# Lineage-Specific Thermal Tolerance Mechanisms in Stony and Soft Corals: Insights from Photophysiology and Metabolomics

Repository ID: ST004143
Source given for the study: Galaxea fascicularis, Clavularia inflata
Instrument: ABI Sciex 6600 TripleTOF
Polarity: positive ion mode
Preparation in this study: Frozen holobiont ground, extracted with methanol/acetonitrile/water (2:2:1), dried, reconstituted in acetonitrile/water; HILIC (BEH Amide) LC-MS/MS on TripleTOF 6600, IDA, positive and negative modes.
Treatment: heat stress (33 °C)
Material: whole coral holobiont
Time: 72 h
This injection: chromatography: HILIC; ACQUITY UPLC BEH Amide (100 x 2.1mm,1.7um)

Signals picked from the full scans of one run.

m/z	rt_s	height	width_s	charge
662.419	158	4.1e6	3	-
674.477	158	4.1e6	5	-
740.602	158	3.4e6	4	1
775.627	158	2.8e6	13	-
663.497	158	2.5e6	3	-
70.383	158	2.4e6	3	-
790.563	158	2.0e6	7	-
159.017	158	1.6e6	26	-
753.642	158	1.6e6	5	-
740.546	158	1.5e6	6	-
157.134	158	9.7e5	37	-
130.159	159	1.1e7	3	-
762.625	159	8.8e6	5	1
988.600	159	7.6e6	4	1
686.476	159	5.4e6	3	-
830.588	159	5.0e6	5	1
647.467	159	4.3e6	3	1
730.563	159	3.6e6	6	1
995.513	159	3.1e6	5	1
601.208	159	3.0e6	7	1
345.242	159	2.5e6	7	-
760.608	159	2.3e6	7	-
596.489	159	2.3e6	5	-
229.195	159	1.9e6	5	-
843.594	159	1.8e6	3	-
858.584	159	1.5e6	8	-
307.062	159	1.1e6	9	-
285.221	160	1.1e7	4	1
267.211	160	9.2e6	4	1
746.593	160	7.7e6	13	1
990.614	160	6.4e6	4	1
615.441	160	6.1e6	3	1
712.571	160	4.2e6	3	-
201.164	160	3.9e6	4	-
608.468	160	3.8e6	3	-
171.117	160	3.8e6	5	-
173.132	160	3.8e6	5	-
361.275	160	3.7e6	4	-
997.527	160	3.5e6	5	1
108.288	160	3.3e6	3	-
91.054	160	3.3e6	7	-
777.493	160	3.0e6	3	-
660.461	160	2.7e6	5	-
187.148	160	2.5e6	5	-
215.179	160	2.1e6	5	-
157.101	160	2.1e6	6	-
118.065	160	2.1e6	8	-
377.269	160	2.1e6	3	-
357.242	160	2.0e6	3	-
197.132	160	1.9e6	5	-
131.086	160	1.8e6	4	-
283.205	160	1.8e6	3	-
211.148	160	1.7e6	3	-
773.613	160	1.5e6	6	-
800.542	160	1.4e6	4	-
126.066	160	1.2e6	34	-
735.559	160	1.1e6	5	-
734.593	160	1.2e7	5	1
732.577	160	1.1e7	6	1
617.456	160	9.3e6	4	1
580.436	160	6.8e6	3	1
736.608	160	6.1e6	6	1
132.102	160	5.6e6	5	-
70.608	160	5.6e6	3	-
621.452	160	5.0e6	4	1
108.512	160	3.8e6	3	-
582.451	160	3.7e6	3	-
816.573	160	3.6e6	4	1
175.148	160	3.2e6	5	-
742.563	160	3.1e6	5	1
752.638	160	2.9e6	8	-
740.639	160	2.8e6	5	-
779.508	160	2.7e6	3	1
169.101	160	2.6e6	7	-
754.655	160	2.4e6	5	-
168.081	160	2.4e6	5	-
1017.514	160	2.3e6	3	-
70.719	160	2.2e6	3	-
525.357	160	2.0e6	3	-
361.201	160	1.7e6	3	-
1019.517	160	1.7e6	3	-
176.093	160	1.4e6	36	-
724.608	161	1.0e7	6	1
718.561	161	9.9e6	11	1
101.107	161	8.9e6	5	-
309.242	161	7.5e6	5	1
962.583	161	6.9e6	5	1
239.179	161	4.9e6	6	-
161.132	161	4.6e6	5	-
464.337	161	4.2e6	6	1
792.578	161	4.1e6	7	1
650.440	161	3.8e6	5	-
744.578	161	3.6e6	8	1
702.470	161	3.1e6	3	-
159.117	161	3.1e6	6	-
185.132	161	2.8e6	7	-
716.547	161	2.6e6	7	1
904.593	161	2.4e6	3	-
495.295	161	2.4e6	5	-
584.491	161	2.4e6	3	-
751.478	161	2.4e6	3	-
199.148	161	2.2e6	5	-
105.070	161	2.2e6	7	-
183.117	161	2.1e6	9	-
652.516	161	2.0e6	8	-
119.086	161	1.7e6	8	-
584.464	161	1.6e6	3	-
329.211	161	1.6e6	3	-
818.650	161	1.4e6	13	-
513.357	161	1.3e6	5	-
791.622	161	1.3e6	6	-
597.490	161	1.1e6	5	-
259.206	161	1.1e7	5	1
337.274	161	1.1e7	5	1
241.195	161	9.7e6	5	1
257.190	161	8.2e6	5	1
680.546	161	8.1e6	8	1
706.562	161	6.8e6	7	1
726.624	161	6.3e6	6	1
964.599	161	6.1e6	5	1
712.607	161	5.7e6	5	1
692.546	161	5.4e6	6	1
589.425	161	5.0e6	3	-
351.253	161	4.1e6	7	-
704.546	161	3.2e6	7	1
349.237	161	2.2e6	9	-
80.064	161	2.2e6	3	-
714.531	161	2.2e6	4	-
312.290	161	2.1e6	5	-
738.531	161	2.1e6	3	-
969.496	161	2.1e6	3	-
105.397	161	2.1e6	3	-
684.540	161	1.9e6	3	-
753.493	161	1.9e6	3	-
361.236	161	1.8e6	4	-
243.211	161	1.8e6	5	-
539.373	161	1.7e6	3	-
763.591	161	1.5e6	8	-
475.268	161	1.5e6	5	-
403.248	161	1.3e6	3	-
518.421	162	1.1e7	3	1
591.441	162	1.0e7	4	1
654.532	162	7.3e6	12	-
690.369	162	5.4e6	5	1
615.497	162	5.2e6	5	1
318.300	162	5.2e6	5	-
593.456	162	5.1e6	3	1
971.511	162	4.3e6	4	1
105.621	162	3.2e6	3	-
688.354	162	3.1e6	7	1
442.389	162	3.0e6	4	-
493.280	162	3.0e6	9	-
991.502	162	2.9e6	3	-
307.227	162	2.9e6	4	-
261.221	162	2.2e6	5	-
973.524	162	2.2e6	3	-
595.471	162	2.1e6	3	-
549.177	162	1.8e6	3	-
421.258	162	1.6e6	4	-
213.113	162	1.1e6	70	-
666.531	163	1.2e7	6	1
697.581	163	1.1e7	7	-
698.591	163	9.1e6	7	1
313.274	163	7.8e6	5	-
609.198	163	6.4e6	4	1
585.451	163	6.2e6	3	1
926.582	163	5.8e6	3	1
928.597	163	4.7e6	3	-
930.613	163	3.9e6	3	-
589.483	163	3.7e6	5	-
650.225	163	3.4e6	3	-
670.525	163	3.3e6	3	1
695.325	163	3.0e6	5	1
931.539	163	2.8e6	3	-
935.569	163	2.6e6	3	1
738.586	163	2.2e6	21	-
678.531	163	1.8e6	9	-
652.456	163	1.5e6	5	-
491.264	163	1.3e6	4	-
230.140	163	1.3e6	20	-
311.258	163	7.2e6	3	-
587.467	163	5.7e6	3	1
640.515	163	4.5e6	8	1
685.580	163	3.2e6	8	-
933.553	163	2.6e6	3	-
690.531	163	2.4e6	12	-
934.645	163	2.2e6	3	-
932.628	163	2.2e6	3	-
225.112	163	2.1e6	5	-
924.567	163	1.8e6	3	-
166.072	163	1.8e6	3	-
766.581	163	1.7e6	3	-
583.436	163	1.7e6	3	-
693.309	163	1.5e6	4	-
665.519	163	1.1e6	5	-
139.098	163	1.1e6	19	-
98.060	163	1.0e6	17	-
100.076	164	9.5e6	23	-
295.238	164	4.7e6	3	-
82.065	164	3.1e6	26	-
